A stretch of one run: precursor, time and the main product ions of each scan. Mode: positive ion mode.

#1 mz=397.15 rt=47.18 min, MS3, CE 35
m/z	intensité
185.1881	4
239.2120	2
284.0654	76
298.2466	10
326.1037	3
352.3638	6
369.2325	100

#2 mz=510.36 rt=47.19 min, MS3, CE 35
m/z	intensité
369.4222	3
383.3759	3
397.2440	100
411.2056	11
439.3366	4
465.3026	25
467.1995	4
481.8286	4
482.4412	43
492.3453	4

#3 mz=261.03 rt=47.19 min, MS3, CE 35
m/z	intensité
233.1585	100

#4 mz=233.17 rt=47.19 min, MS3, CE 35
m/z	intensité
85.9096	16
119.9653	100

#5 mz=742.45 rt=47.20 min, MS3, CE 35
m/z	intensité
233.1023	4
252.1627	4
254.0911	3
261.1203	9
323.2402	44
351.2159	100
392.3215	35
448.3307	5
464.5069	2
491.3832	3
583.3064	4
611.3922	17
629.3688	25
645.4285	32
655.4729	7
724.4903	10

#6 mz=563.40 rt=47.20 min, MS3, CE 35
m/z	intensité
213.1141	3
323.2072	12
351.2177	63
365.2893	4
374.5128	2
450.3317	77
464.4334	17
466.4207	6
474.2235	5
535.4329	100
545.3661	9

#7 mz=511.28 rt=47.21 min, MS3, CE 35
m/z	intensité
229.2140	3
255.1578	25
265.2194	2
283.1595	58
382.3276	100
483.2811	32
493.3643	2

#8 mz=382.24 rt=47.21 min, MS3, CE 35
m/z	intensité
255.1002	14
283.1635	100

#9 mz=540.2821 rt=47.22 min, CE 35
m/z	intensité
228.1442	20
313.1634	65
330.1887	7
347.2068	3
357.3128	5
358.2311	2
375.1802	100
427.2394	4
477.1992	6
494.4017	4
505.2589	17
522.2767	70
523.3572	45

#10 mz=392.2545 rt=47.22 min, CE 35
m/z	intensité
233.1315	13
261.0570	100
374.1552	4

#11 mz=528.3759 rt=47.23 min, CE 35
m/z	intensité
185.0176	4
213.1133	3
239.0403	4
245.2792	5
284.0522	25
302.1718	11
344.1726	6
369.1448	17
397.1600	100
482.3487	2
510.3311	26

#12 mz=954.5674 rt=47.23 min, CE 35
m/z	intensité
563.4192	12
742.4540	100
823.4234	2

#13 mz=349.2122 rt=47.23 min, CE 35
m/z	intensité
172.0801	3
190.0573	100
303.1493	8
331.1989	7

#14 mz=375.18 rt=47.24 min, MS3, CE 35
m/z	intensité
120.0733	5
211.0697	2
228.0779	59
262.1585	17
288.3164	6
329.2415	4
330.1790	25
340.1902	2
347.2642	13
357.3602	19
358.3131	100

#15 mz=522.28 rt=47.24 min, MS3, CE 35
m/z	intensité
340.1292	5
357.2715	100
375.2560	3
392.3305	40
409.2884	4
437.2327	20
487.1608	3
494.1601	5
504.4769	3
505.3093	59

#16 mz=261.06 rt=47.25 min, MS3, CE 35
m/z	intensité
233.1519	100

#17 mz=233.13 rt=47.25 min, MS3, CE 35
m/z	intensité
85.9773	13
119.9414	100

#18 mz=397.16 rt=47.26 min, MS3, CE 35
m/z	intensité
185.1262	2
239.1377	3
284.0450	100
298.1513	9
326.3270	3
352.4047	7
369.1406	96

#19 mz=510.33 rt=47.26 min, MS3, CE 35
m/z	intensité
326.4073	2
369.2455	5
383.2915	3
396.6315	5
397.2963	100
411.3685	19
439.1463	3
465.2775	15
467.3401	4
482.3788	54
492.1776	3

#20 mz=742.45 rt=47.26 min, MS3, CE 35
m/z	intensité
233.0858	3
252.0889	3
254.2206	3
261.1758	12
323.3128	45
351.2944	100
392.2772	36
448.4963	3
583.5485	4
611.4478	15
628.8846	3
629.4861	17
645.4981	29
655.4772	5
696.4160	5
724.4958	8

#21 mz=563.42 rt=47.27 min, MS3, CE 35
m/z	intensité
195.0804	3
254.2350	4
321.4843	2
323.3336	19
351.3234	47
365.4765	3
420.3644	3
446.2151	4
448.3729	3
450.2930	82
464.4608	14
466.2034	2
519.6242	6
535.4681	100
545.5577	4

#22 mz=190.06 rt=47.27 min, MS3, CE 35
m/z	intensité
118.9181	27
120.0489	3
130.1983	2
131.0560	7
145.0853	4
148.1040	3
155.1208	4
157.0175	4
162.1056	9
172.0394	100
173.0788	9

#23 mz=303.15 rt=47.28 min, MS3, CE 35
m/z	intensité
172.1435	3
190.1212	100
217.1170	5
240.5164	4
258.1276	10
285.2668	9

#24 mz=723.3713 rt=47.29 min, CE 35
m/z	intensité
227.0385	3
374.2750	6
427.1877	4
445.2776	4
505.2933	100
564.3627	3
574.3638	4
592.3499	42
705.4305	9

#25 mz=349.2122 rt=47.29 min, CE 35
m/z	intensité
172.0538	3
190.0602	100
303.1414	8
331.2610	7

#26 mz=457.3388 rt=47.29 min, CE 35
m/z	intensité
185.1219	2
199.1518	2
213.0778	17
227.1701	18
231.1697	25
245.2210	44
281.2008	22
326.1973	100
340.1276	8
344.2670	3
411.2914	8
439.1587	22
447.9130	3

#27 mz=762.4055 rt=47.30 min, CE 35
m/z	intensité
235.9941	7
263.0353	7
300.2123	100
332.1168	7
383.3214	15
415.1727	7
435.3551	27
448.0552	7
463.2467	36
466.0414	22
489.3519	12
501.3384	10
513.8691	12
518.0229	7
560.2437	18
562.2943	31
579.0878	6
590.3188	6
598.2977	8
613.1400	51
631.4424	54
632.7036	9
648.5999	5
649.3485	5
650.7083	7
673.5830	9
681.7169	5
687.3261	15
697.0077	11
704.5810	22
705.3792	50
715.6829	9
726.6795	21
730.3478	6
744.2427	32
744.9128	42

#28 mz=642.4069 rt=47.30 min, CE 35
m/z	intensité
229.0991	6
255.1512	5
283.1623	27
314.1593	2
329.2918	3
332.1439	2
342.1974	2
360.1956	13
382.2095	45
442.2097	3
461.2958	5
476.6536	3
477.3428	10
483.3536	5
511.3448	100
606.2698	3
624.3276	24

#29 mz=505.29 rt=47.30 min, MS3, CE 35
m/z	intensité
199.0325	11
226.9947	70
279.1378	31
374.2479	100
390.3239	4
392.3602	4
408.2345	6
418.3121	14
459.2641	9
487.2654	34

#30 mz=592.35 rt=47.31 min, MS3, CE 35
m/z	intensité
227.1584	7
277.0648	2
298.2366	6
321.2778	2
356.3118	3
366.1278	14
374.2636	41
382.0670	2
398.6635	2
399.2930	28
406.2722	2
426.5268	3
427.2422	45
432.1655	5
434.0215	2
445.2028	5
450.2016	2
477.2575	10
491.2870	3
495.2903	4
521.3703	4
546.3215	5
547.3561	7
556.3586	3
564.3063	52
574.2624	100

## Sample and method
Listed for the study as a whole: food metagenome, blank sample
Mass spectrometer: LTQ-FT (Thermo Fisher Scientific)
Sample: food: Natto; organism: food metagenome
Study: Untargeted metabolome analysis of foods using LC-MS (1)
